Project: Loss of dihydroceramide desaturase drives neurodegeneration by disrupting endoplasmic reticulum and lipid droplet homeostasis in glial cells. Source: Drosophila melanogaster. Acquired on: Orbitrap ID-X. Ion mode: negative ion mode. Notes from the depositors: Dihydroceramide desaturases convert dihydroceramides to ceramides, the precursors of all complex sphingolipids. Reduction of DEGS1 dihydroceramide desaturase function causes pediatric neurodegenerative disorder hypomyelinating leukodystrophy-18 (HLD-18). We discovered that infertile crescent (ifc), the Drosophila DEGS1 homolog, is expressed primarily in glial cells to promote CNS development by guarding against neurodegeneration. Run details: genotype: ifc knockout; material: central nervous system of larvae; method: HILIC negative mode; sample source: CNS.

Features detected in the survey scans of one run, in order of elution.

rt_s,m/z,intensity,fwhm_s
639,129.019,2.9e3,10
639,94.030,2.5e3,12
639,217.021,2.1e3,40
641,111.056,3.2e3,8
641,136.040,3.0e3,19
641,158.082,2.3e3,37
643,86.975,1.4e4,182
643,78.959,6.8e3,10
643,159.031,5.2e3,17
643,94.013,5.1e3,50
643,176.961,3.7e3,8
643,145.098,3.6e3,10
643,86.974,3.3e3,174
643,139.051,2.7e3,21
643,122.036,2.7e3,33
645,326.846,3.1e3,12
645,153.030,2.2e3,52
645,125.024,1.9e3,123
645,135.056,1.9e3,15
645,165.067,1.8e3,10
647,130.087,2.4e4,106
647,74.994,4.3e3,48
647,130.051,3.7e3,13
647,111.056,3.7e3,17
647,94.979,3.0e3,27
647,105.046,2.9e3,25
647,156.057,2.3e3,19
647,81.046,2.2e3,25
649,114.936,7.0e3,8
649,154.942,3.6e3,37
649,164.072,3.2e3,17
649,103.015,2.4e3,13
649,150.056,2.4e3,33
649,110.036,2.3e3,92
649,171.139,2.1e3,104
651,111.020,5.7e3,73
651,116.025,4.1e3,13
651,160.025,2.3e3,12
653,119.025,1.7e4,155
653,173.102,8.6e3,8
653,133.041,4.1e3,13
653,138.935,2.7e3,15
653,86.025,2.7e3,15
653,105.046,2.6e3,15
653,112.040,2.6e3,10
653,131.035,2.2e3,48
653,155.036,2.2e3,50
655,255.229,8.5e3,21
655,99.019,7.9e3,17
655,130.051,3.8e3,15
655,141.030,3.6e3,17
655,94.030,3.3e3,21
655,147.030,2.8e3,23
655,146.036,1.9e3,23
655,393.033,1.8e3,8
655,568.997,1.8e3,15
656,371.051,5.3e3,15
656,195.086,4.4e3,13
656,156.078,3.6e3,8
656,155.046,3.5e3,37
656,171.031,2.2e3,159
658,114.936,6.6e3,37
658,78.959,5.8e3,13
658,178.060,4.8e3,13
658,525.034,4.6e3,13
660,131.081,6.6e3,15
660,148.052,4.3e3,42
660,118.041,4.0e3,35
660,144.020,3.5e3,92
660,142.041,3.3e3,86
660,112.004,3.3e3,31
660,127.051,2.9e3,13
660,547.016,2.5e3,15
660,127.015,2.4e3,21
660,700.999,2.2e3,8
660,127.897,2.2e3,42
660,722.981,2.1e3,13
660,173.047,1.9e3,79
662,106.041,5.3e3,60
662,124.040,4.1e3,19
662,129.019,3.2e3,35
662,94.992,2.6e3,10
662,132.057,2.6e3,31
662,151.051,2.5e3,65
662,158.047,2.0e3,77
662,135.056,1.8e3,17
664,93.019,4.9e3,8
664,102.056,4.3e3,29
664,137.035,4.0e3,17
664,111.056,3.7e3,12
664,116.934,3.7e3,14
664,76.970,3.5e3,35
664,115.051,2.9e3,38
664,196.867,2.6e3,71
664,86.025,2.6e3,14
664,135.945,2.1e3,17
666,109.041,4.6e3,12
666,115.040,3.5e3,19
666,164.072,3.5e3,12
666,110.025,3.3e3,27
666,107.050,2.3e3,23
666,156.041,2.2e3,27
666,113.024,2.2e3,17
666,148.061,1.9e3,60
668,78.959,5.9e3,8
668,116.025,4.3e3,33
668,117.019,4.3e3,27
668,162.982,3.0e3,31
668,171.103,2.8e3,17
668,187.098,2.4e3,69
668,724.832,2.2e3,25
668,156.057,2.1e3,16
668,143.108,1.9e3,31
668,135.020,1.8e3,66
670,91.030,2.2e4,48
670,141.030,3.4e3,8
670,129.056,3.4e3,19
670,100.040,3.3e3,27
670,120.057,3.2e3,19
670,87.045,2.9e3,27
670,165.030,2.5e3,81
670,73.029,2.0e3,39
670,169.098,1.9e3,151
672,98.025,2.4e4,29
672,80.965,7.8e3,121
672,102.020,4.8e3,17
672,125.036,4.4e3,33
672,138.031,4.3e3,27
672,108.020,4.0e3,23
672,181.052,3.9e3,92
672,136.040,3.1e3,16
672,103.015,3.0e3,35
672,160.025,3.0e3,29
672,116.934,2.9e3,8
672,131.035,2.5e3,39
672,143.071,1.9e3,54
674,255.229,8.1e3,17
674,130.051,4.2e3,19
674,137.036,3.5e3,15
674,139.051,3.1e3,21
674,94.030,3.0e3,21
676,157.123,4.6e3,21
676,95.980,4.2e3,12
676,117.019,3.8e3,10
676,122.036,2.6e3,48
676,137.940,2.4e3,27
676,168.020,2.0e3,50
676,94.001,1.8e3,29
676,101.061,1.8e3,95
678,135.945,5.8e3,37
678,108.045,1.9e3,41
678,746.816,1.8e3,29
680,78.959,7.5e3,33
680,125.900,5.4e3,98
680,109.041,5.0e3,21
680,176.961,4.0e3,12
680,388.868,2.3e3,44
680,144.066,2.0e3,83
682,526.886,8.0e3,46
682,548.868,7.8e3,48
682,114.056,7.3e3,87
682,87.045,3.2e3,31
682,105.046,3.1e3,27
682,112.004,3.0e3,8
682,93.035,2.8e3,27
682,156.057,2.7e3,27
682,122.025,2.6e3,35
682,150.056,2.2e3,21
682,134.036,2.0e3,54
684,82.030,1.4e4,308
684,97.040,6.1e3,52
684,107.025,5.6e3,112
684,75.009,4.5e3,68
684,82.029,3.0e3,268
684,87.003,1.9e3,38
684,146.025,1.9e3,64
685,95.980,5.2e3,45
685,93.019,4.7e3,13
685,74.994,4.6e3,48
685,112.040,3.3e3,56
685,150.989,1.8e3,13
685,127.897,1.8e3,15
687,101.024,9.2e3,297
687,124.040,3.9e3,19
687,123.056,3.3e3,60
687,127.051,3.0e3,15
687,144.057,2.7e3,13
689,87.009,1.0e4,313
689,112.984,5.8e3,46
689,102.020,5.1e3,35
689,116.927,4.6e3,8
689,130.051,3.5e3,10
689,120.057,2.9e3,25
689,158.950,2.8e3,12
689,138.935,2.4e3,48
689,234.920,1.9e3,46
691,96.960,1.2e4,39
691,125.036,3.7e3,17
691,129.056,3.6e3,43
691,94.993,3.2e3,12
